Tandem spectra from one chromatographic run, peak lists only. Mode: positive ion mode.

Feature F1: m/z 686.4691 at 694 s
87.047:27 90.977:26 145.091:16 149.066:14 158.968:15 159.080:15 173.816:15 192.019:15 218.930:17 226.962:17 285.140:17 314.986:15 317.290:15 417.251:23 530.360:16 568.399:16 649.443:14 686.470:100

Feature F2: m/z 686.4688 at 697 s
87.048:27 158.970:29 177.160:24 230.146:24 231.106:23 341.201:33 357.205:23 398.167:23 476.339:23 481.817:26 568.408:26 568.885:23 617.923:23 625.427:24 667.472:24 675.466:26 684.493:24 686.462:100

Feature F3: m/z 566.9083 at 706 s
85.109:19 90.982:42 107.972:15 118.980:19 135.007:15 158.971:100 161.022:28 172.983:16 177.024:15 178.908:18 226.964:55 249.170:16 275.001:16 311.306:21 362.937:20 366.126:21 564.401:16 565.374:16

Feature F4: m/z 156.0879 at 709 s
80.053:19 103.072:10 104.054:13 115.059:10 117.063:11 127.060:13 129.072:20 143.079:16 154.073:15 154.155:9 156.088:100

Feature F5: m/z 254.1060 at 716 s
52.935:9 86.062:10 87.046:100 88.049:14 100.077:13 101.062:29 105.076:9 108.051:13 111.095:8 112.078:31 116.973:9 172.100:76 173.103:15 179.152:9 186.115:9 212.238:29 213.242:10 252.279:10

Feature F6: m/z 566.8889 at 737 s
57.018:10 61.079:11 90.976:24 158.965:100 226.953:82 229.084:10 236.976:11 264.967:12 267.040:11 283.266:12 285.139:11 345.192:11 357.012:12 365.105:17 367.225:11 373.230:12 430.859:11 502.320:11

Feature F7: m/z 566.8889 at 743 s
90.977:40 111.084:11 117.095:13 148.981:18 158.963:73 162.057:12 162.998:20 176.118:12 177.016:12 207.008:12 215.042:11 226.955:100 227.956:12 233.959:11 283.274:12 294.936:11 320.277:13 357.017:12

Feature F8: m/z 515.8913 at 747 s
90.978:94 107.966:83 119.080:43 123.080:47 135.005:45 147.005:44 158.964:100 175.034:63 214.037:49 226.951:83 243.026:44 243.939:55 255.055:45 274.164:47 311.052:48 327.151:46 327.363:44 344.267:45

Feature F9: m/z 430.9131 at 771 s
55.920:10 90.977:60 107.972:11 158.965:100 159.966:11 161.019:30 162.998:11 177.014:12 179.074:11 226.953:72 227.028:11 227.981:11 365.104:48 369.349:11 386.199:11 429.223:11 429.279:11 429.327:33

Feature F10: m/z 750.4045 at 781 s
87.046:4 226.953:9 243.945:6 273.006:4 312.985:4 389.945:4 457.271:4 693.337:12 694.374:4 709.379:100 709.543:4 710.385:34 711.380:40 711.465:4 712.386:17 747.471:4 748.491:4 750.406:4

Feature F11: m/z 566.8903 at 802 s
86.072:11 90.978:17 91.979:12 123.043:11 134.999:10 158.967:72 162.997:21 177.015:10 187.027:11 213.024:15 226.952:100 251.004:12 267.045:20 311.327:11 343.218:11 365.126:13 564.387:13 565.342:14

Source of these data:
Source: Homo sapiens
Acquired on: maXis
Method: RPLC positive mode, maXis impact HD
Material: breast milk
Dataset: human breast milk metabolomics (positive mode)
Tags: breast milk, prenatal, drugs
Accession: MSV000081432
